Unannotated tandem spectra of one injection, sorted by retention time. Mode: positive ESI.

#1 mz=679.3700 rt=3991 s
strong (>30%): 661.437 409.369 662.451
medium (5-30%): 623.527 607.577 423.434 395.264 643.585 507.511 325.316 647.602 605.459 389.432 453.681 381.285 339.331 523.520 185.002

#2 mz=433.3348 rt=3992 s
strong (>30%): 289.056 275.099 415.477 127.032 141.037 377.051 320.953 85.098 307.251 293.236
medium (5-30%): 322.872 99.111 149.019 416.401 377.953 274.265 319.131 397.151

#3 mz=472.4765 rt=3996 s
strong (>30%): 360.896 428.698 332.075 356.938

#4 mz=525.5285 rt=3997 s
strong (>30%): 507.532
medium (5-30%): 469.186 508.505 470.196
weak (<5%): 489.485 351.429 283.311 465.547 239.086 286.306 509.393 472.657 227.152 463.404

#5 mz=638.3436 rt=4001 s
strong (>30%): 582.302
medium (5-30%): 580.631 621.569 311.279 283.239 581.354 620.781 451.454
weak (<5%): 579.696 452.475 526.291 619.677 565.632 591.388 603.635 583.309 353.316 339.329

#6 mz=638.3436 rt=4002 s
strong (>30%): 582.290 580.703
medium (5-30%): 621.485 581.609 311.296 283.341 620.822 451.519 582.938
weak (<5%): 565.604 579.483 526.205 619.696 452.490 591.534 593.731 525.221 566.713

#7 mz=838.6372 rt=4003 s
strong (>30%): 184.013 791.627 761.549
medium (5-30%): 821.718 653.590 820.786
weak (<5%): 565.608 803.776 819.949 185.025 773.713 778.797 775.828 649.670 507.588 550.429 644.448 551.632

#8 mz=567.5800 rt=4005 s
strong (>30%): 310.312 282.273 311.321 283.264 281.305 309.343 549.568 328.324
medium (5-30%): 300.281 329.320 327.332 299.305 301.305 312.354 284.305
weak (<5%): 548.667

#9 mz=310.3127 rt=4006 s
strong (>30%): 293.320 275.288
medium (5-30%): 198.169 149.082 282.036 292.287 177.082 109.130

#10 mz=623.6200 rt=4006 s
strong (>30%): 417.162 117.011 361.099
medium (5-30%): 353.190 387.151 511.194 565.570 327.339 323.180 371.201 331.090 567.260 147.022 299.308 215.085 165.032 510.193 435.163

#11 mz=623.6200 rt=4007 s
strong (>30%): 417.127 565.623
medium (5-30%): 567.274 361.058 511.220 605.491
weak (<5%): 566.378 417.821 510.294 337.285 338.324 387.220 272.213 335.216 434.182 336.123 606.624 435.210

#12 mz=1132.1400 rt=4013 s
strong (>30%): 685.674 567.534 877.639 981.500 566.672
medium (5-30%): 1083.109 560.473 946.442 950.221 1071.915 565.577 1060.028 698.702 526.395 1015.904 1000.602 991.392 775.963

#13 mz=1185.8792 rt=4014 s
strong (>30%): 565.781 1168.123 1150.954 811.699 1069.971 1156.107 1132.359
medium (5-30%): 1137.205 483.246 619.623 664.425 1169.187 1075.938 614.616 1124.886 984.042 930.551 1096.394

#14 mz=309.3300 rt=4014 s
strong (>30%): 309.329
weak (<5%): 309.272 309.239 309.223 309.256

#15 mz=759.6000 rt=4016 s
strong (>30%): 195.038 184.075 116.969
medium (5-30%): 125.001
weak (<5%): 134.979 185.078 314.308 299.065 149.046 300.064 360.030 310.312 152.990 359.032 225.045

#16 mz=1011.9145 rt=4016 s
strong (>30%): 955.595
medium (5-30%): 956.706 899.651
weak (<5%): 864.954 994.044

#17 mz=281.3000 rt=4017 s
strong (>30%): 264.285 265.262
medium (5-30%): 246.249 247.280 114.002 177.205 245.241 147.145 156.145 253.058
weak (<5%): 165.160 211.227 163.151 161.173 222.054 139.142 115.076 189.169

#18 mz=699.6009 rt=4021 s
strong (>30%): 429.330 681.602 357.285
medium (5-30%): 375.352 269.255
weak (<5%): 680.752 447.302 682.495 385.374 552.634 411.352 425.300 426.474 195.115

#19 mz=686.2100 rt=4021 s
strong (>30%): 361.029 359.031 357.070 355.072 431.090 149.046 360.031 221.086 225.045 341.020 343.018 239.097 356.073
medium (5-30%): 429.092 299.064 167.057 285.012 430.092

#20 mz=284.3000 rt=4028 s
strong (>30%): 267.263 249.238 266.334
medium (5-30%): 248.263 158.159 256.300
weak (<5%): 247.311 149.197 137.184 178.183 102.060 125.084 200.210 170.183 184.140 144.121 214.175 127.142

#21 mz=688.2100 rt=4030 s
strong (>30%): 361.029 357.071 363.027 362.029 343.018 149.046 431.090 359.036 360.032
medium (5-30%): 433.088 225.045 221.086 358.071 227.041 223.082 239.096 241.094 432.090

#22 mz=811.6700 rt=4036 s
strong (>30%): 184.019
medium (5-30%): 793.656 752.534 751.634
weak (<5%): 794.575 185.075 628.710 753.565 538.619 617.997 734.720

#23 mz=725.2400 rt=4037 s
strong (>30%): 351.394 708.424 707.706
medium (5-30%): 340.092 333.388 706.767 440.426 364.292 325.337 365.309 601.641 643.413 666.688 441.501 451.709 690.672 468.423 580.622

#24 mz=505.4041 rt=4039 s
strong (>30%): 487.519 488.399
medium (5-30%): 455.559 469.507 449.550 450.295 474.354 447.337 432.472
weak (<5%): 267.186 207.158 177.178 445.470 475.841 369.115 295.359 291.336 305.253

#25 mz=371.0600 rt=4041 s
strong (>30%): 195.038
medium (5-30%): 329.010 116.969 310.999 268.952 371.057
weak (<5%): 353.047 159.016 118.985 192.899 161.032 252.957 295.005 237.085

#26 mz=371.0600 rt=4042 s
strong (>30%): 328.997
medium (5-30%): 195.029 353.107 294.996 259.212 355.117 311.095
weak (<5%): 268.987 241.213 129.077 237.113 147.122 161.066 327.961 329.751 287.006 203.147 313.125

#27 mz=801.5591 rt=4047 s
strong (>30%): 184.075
medium (5-30%): 219.176 185.078 125.001
weak (<5%): 459.276 446.711 256.897 310.725 153.922 101.103 739.417 699.025 352.750 559.499 182.159 92.881

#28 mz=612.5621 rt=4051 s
strong (>30%): 264.271 500.246
medium (5-30%): 556.309 499.245 357.070 355.073 444.183
weak (<5%): 356.074 221.086 196.207 417.034 149.046 594.585 285.012 311.297 239.096 287.010 402.981

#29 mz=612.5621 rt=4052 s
strong (>30%): 556.341 595.525 577.558 313.260 339.274 594.666 264.225
medium (5-30%): 357.093 355.026 500.338 356.088 555.390 283.281 255.239 381.423 311.330
weak (<5%): 297.315 358.135

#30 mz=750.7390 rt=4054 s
strong (>30%): 184.075 186.079
medium (5-30%): 185.078 190.065 262.920 121.100 95.086 187.083
weak (<5%): 633.064 750.733 156.168 196.160 642.085

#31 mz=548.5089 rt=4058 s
strong (>30%): 284.297 310.332 281.298 282.300 309.329
medium (5-30%): 247.244 265.254 264.271 109.102
weak (<5%): 111.118 97.102 297.012 95.086 135.117 111.082 149.133 123.118 96.090

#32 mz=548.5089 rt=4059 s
strong (>30%): 282.248 475.345 284.272 530.519
medium (5-30%): 310.320 531.522 309.297 281.252 265.224
weak (<5%): 419.316 283.162 488.226 476.464 512.529 408.450 513.329 311.347 247.193

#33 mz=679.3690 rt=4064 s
strong (>30%): 661.537 451.531 607.691 662.628
medium (5-30%): 283.277 623.351 535.593 423.353 380.377 507.424 151.086 643.658 603.701 452.518 353.411 369.366 549.660
weak (<5%): 586.354

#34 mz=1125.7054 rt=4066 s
strong (>30%): 1011.609 955.595 1067.635 1107.191
medium (5-30%): 1068.663 1069.672 635.649 899.557 843.498 1036.832 936.888 1065.854 903.492 994.021 1051.859 505.265 1048.549 1109.282

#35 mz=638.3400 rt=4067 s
strong (>30%): 582.250
medium (5-30%): 526.187 581.246 311.296 283.265
weak (<5%): 525.186 393.090 371.364 620.636 372.372 152.001 277.876 209.903 458.914 189.909

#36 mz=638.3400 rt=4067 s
strong (>30%): 582.282
medium (5-30%): 621.565 581.340 620.640 619.673 339.345 603.642
weak (<5%): 565.655 580.694 583.129 311.371 580.001 526.282 591.458 353.346 341.323 525.376 337.313

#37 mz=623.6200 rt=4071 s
strong (>30%): 417.141 567.274
medium (5-30%): 565.571 511.223 361.157 605.608 566.333 337.252 510.230 418.242 336.241
weak (<5%): 435.244 338.367 271.216 309.260 339.355 434.169 335.223

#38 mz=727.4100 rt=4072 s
strong (>30%): 710.499 351.381 353.367 709.504 333.380 352.420
medium (5-30%): 342.135 340.144 453.337 341.073 552.837 335.281 708.115 696.554 347.398 454.477 165.089
weak (<5%): 632.364

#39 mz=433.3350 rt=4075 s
strong (>30%): 415.436 289.078 275.213 141.034 127.054 85.064 320.911 322.948 377.138
medium (5-30%): 293.138 307.276 99.135 148.970 416.335 274.092 279.197 378.188 319.014

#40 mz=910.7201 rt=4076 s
strong (>30%): 892.867
medium (5-30%): 905.503 817.873 847.769 427.304 849.393 493.600 850.825 503.339 893.944 777.852 872.913 563.907 483.738 763.776 282.353 414.337 688.593

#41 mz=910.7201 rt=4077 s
strong (>30%): 892.997 609.361 815.795 848.217 493.492 893.767 637.705 833.716 763.654 850.786 504.534
medium (5-30%): 749.751 808.869 838.901 733.839 657.564 521.542 408.348

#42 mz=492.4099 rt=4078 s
strong (>30%): 447.299
medium (5-30%): 474.545 282.284
weak (<5%): 438.479 475.531 228.287 420.379 437.351 289.241

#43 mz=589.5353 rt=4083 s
strong (>30%): 571.570 309.379
medium (5-30%): 572.533 553.671 517.702 306.339 325.404 327.306 573.545 460.521 561.477 477.561 529.419 487.573
weak (<5%): 263.281 291.289 554.594 393.375

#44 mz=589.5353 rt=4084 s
strong (>30%): 571.565 305.314
medium (5-30%): 309.324 572.571 307.366 323.346 310.365 325.384 327.282 553.635 333.243
weak (<5%): 463.450 308.335 517.570 306.201 421.362 460.533 269.144

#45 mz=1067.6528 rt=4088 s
strong (>30%): 955.527 899.464 843.400
medium (5-30%): 1011.589 787.336
weak (<5%): 956.524 1067.664 900.466 1012.588

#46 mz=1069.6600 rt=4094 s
strong (>30%): 957.534 901.470 845.407 1013.594 956.529
medium (5-30%): 900.465 844.404 1012.595 789.342
weak (<5%): 788.339 899.462 843.403 958.529 955.529 1069.670 1014.587 902.471

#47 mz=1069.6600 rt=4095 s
strong (>30%): 1013.633
medium (5-30%): 1012.802 957.557 956.592
weak (<5%): 1014.588 1011.681 1015.425 955.714

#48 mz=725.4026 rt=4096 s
strong (>30%): 351.354 708.546 707.890 333.414 339.945
medium (5-30%): 440.469 706.673 472.792 441.506 365.363 364.234 401.306 690.724 361.272 689.782
weak (<5%): 452.483 480.538 666.512

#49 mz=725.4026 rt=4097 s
strong (>30%): 351.433 708.642 707.821
medium (5-30%): 333.364 340.032 440.420 706.701 364.356 690.667 401.230 413.395 365.445 441.443
weak (<5%): 326.375 643.534 666.690 598.761 667.594

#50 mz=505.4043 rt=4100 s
strong (>30%): 487.455 488.319
medium (5-30%): 455.326 469.525 449.329
weak (<5%): 459.508 417.357 496.090 415.479 217.087 489.211 267.166 211.046 361.389 333.342 405.342 109.037 425.066

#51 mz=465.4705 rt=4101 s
strong (>30%): 411.410
medium (5-30%): 391.419
weak (<5%): 373.392 375.386 412.077 447.478 163.068 251.195 167.089 223.160 279.247 149.097 265.226 153.092 209.131 111.059 237.180 191.126

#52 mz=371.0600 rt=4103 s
strong (>30%): 195.038
medium (5-30%): 329.010 116.969 310.999 268.952 371.057
weak (<5%): 353.047 159.016 118.985 161.032 192.899 252.957 295.004 237.085 286.963

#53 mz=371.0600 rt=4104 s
strong (>30%): 328.968
medium (5-30%): 194.962 353.059 294.926 310.970 355.021 259.126
weak (<5%): 268.958 299.227 237.016 147.090 203.048 128.995 161.014 252.989 313.044 286.938 241.163

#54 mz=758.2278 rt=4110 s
strong (>30%): 299.064 359.031 149.046 281.053 415.040 355.072 221.086 225.044
medium (5-30%): 239.097 341.020 167.057 344.979 285.012 429.092 184.075 475.007
weak (<5%): 326.968 223.065

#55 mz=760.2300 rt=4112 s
strong (>30%): 184.075 299.064 149.046 359.031
medium (5-30%): 361.029 301.061 225.044 281.053 221.086 417.038 300.064 167.057 360.031 239.097 355.072 415.039 341.021 283.051

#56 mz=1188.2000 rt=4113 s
strong (>30%): 595.587 594.690 593.631 1169.984
medium (5-30%): 1135.595 1144.407 310.304 876.451 280.974 890.041 327.360 1171.095 626.477 1132.659 870.886 1142.212 986.251 1062.571

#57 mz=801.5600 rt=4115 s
strong (>30%): 219.106
medium (5-30%): 783.942 784.561 782.941 184.097 728.419 203.131 660.621
weak (<5%): 607.701 741.783 559.704 219.883 504.199 448.140 766.342 556.838 185.097

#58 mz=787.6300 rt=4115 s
strong (>30%): 195.038 184.075 116.969
medium (5-30%): 731.274
weak (<5%): 185.079 675.215 732.276 134.979 310.314

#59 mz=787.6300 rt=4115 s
strong (>30%): 195.001 593.593 731.324
medium (5-30%): 732.315 184.011 769.885
weak (<5%): 768.808 184.947 195.765 594.587 727.862 409.449

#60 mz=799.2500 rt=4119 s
strong (>30%): 184.021 781.729
medium (5-30%): 780.731 739.755 487.199 765.704 547.584 782.791 763.761 185.012
weak (<5%): 766.543 721.648 735.696 546.825 337.191 657.674 658.822 483.424

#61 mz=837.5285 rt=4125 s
strong (>30%): 463.511 445.516 777.520 184.096 819.942
medium (5-30%): 339.999 820.752 778.681 395.379 480.557 643.468 451.481 522.571 465.558 423.483 536.932 521.522 410.449

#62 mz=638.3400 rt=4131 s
strong (>30%): 582.250
medium (5-30%): 526.187 581.246 311.296 283.265
weak (<5%): 525.184 394.093 393.090 337.024 310.310 147.117

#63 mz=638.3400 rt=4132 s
strong (>30%): 582.313
medium (5-30%): 621.059 581.178 593.716
weak (<5%): 526.272 354.383 619.656 583.185 311.248 283.252 565.604 525.266 603.625 594.690 591.593 621.846

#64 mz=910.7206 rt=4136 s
strong (>30%): 892.930 893.919 847.870
medium (5-30%): 593.424 833.760 479.570 507.584 423.487 502.902 892.201 657.297 213.066 803.344 701.312 489.016 658.369 901.833 539.772

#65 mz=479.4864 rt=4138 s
strong (>30%): 425.424
medium (5-30%): 405.408 479.490 407.376
weak (<5%): 387.462 389.450 251.266 426.281 209.131 443.545 111.135 163.097 265.294 321.316 181.179 293.311 279.230 195.183

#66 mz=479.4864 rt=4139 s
strong (>30%): 425.431
medium (5-30%): 405.410 407.456 387.414
weak (<5%): 461.405 181.112 149.143 426.386 293.268 195.205 307.332 135.071 223.143 205.197 111.134 251.288 255.237 279.290

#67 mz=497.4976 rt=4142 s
strong (>30%): 479.549
medium (5-30%): 425.423 480.522
weak (<5%): 441.241 423.469 343.244 407.409 229.265 469.429 461.447

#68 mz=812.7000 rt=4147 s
strong (>30%): 794.828 184.040
medium (5-30%): 795.836 632.646 511.486 679.771 783.438 794.109 707.770 539.557 525.467 777.796 693.727 665.787 650.656 423.379 567.586 749.990

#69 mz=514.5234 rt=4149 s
strong (>30%): 497.526 496.520
medium (5-30%): 331.339 472.349 345.274 353.307 455.744 374.281 292.270 283.253 247.301 355.341 478.192 391.427 506.073 217.224 498.481 479.814

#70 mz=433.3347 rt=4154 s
strong (>30%): 289.078 275.063 320.872 141.089 127.055 322.873 85.095 415.308 377.097 293.088
medium (5-30%): 307.198 416.249 149.020 279.089 321.894 208.866 319.038 210.946

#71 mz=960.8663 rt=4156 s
strong (>30%): 943.875
medium (5-30%): 925.880 309.315 942.799 690.091 481.528
weak (<5%): 904.833 913.318 577.538 819.513 535.417 692.851 750.801 708.215 507.522 926.559 754.710 907.865

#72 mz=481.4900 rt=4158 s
strong (>30%): 427.470 426.505
medium (5-30%): 407.456 406.457 425.461 409.420 389.452
weak (<5%): 428.180 388.437 408.425 390.447 463.435 405.414 167.216 111.042 163.063 313.290 123.143

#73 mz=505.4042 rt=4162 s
strong (>30%): 95.086 109.102 97.102 108.045 111.118 123.117 151.151 135.118 399.824 433.773 134.900 430.418 358.701 345.172 153.962

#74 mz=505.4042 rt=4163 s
strong (>30%): 487.539 488.366
medium (5-30%): 451.553 489.270 459.533 421.420 253.210 169.112 449.703
weak (<5%): 191.095 223.012 441.542 125.131 415.477 461.439 429.392 477.491 311.244

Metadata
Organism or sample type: Mus musculus
Mass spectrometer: LTQ Orbitrap Velos
Preparation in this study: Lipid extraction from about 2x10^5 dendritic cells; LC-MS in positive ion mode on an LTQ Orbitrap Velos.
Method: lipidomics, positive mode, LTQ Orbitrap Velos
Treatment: West Nile virus wild type (WNV-NY)
Material: dendritic cells
Time: 24 h
Project: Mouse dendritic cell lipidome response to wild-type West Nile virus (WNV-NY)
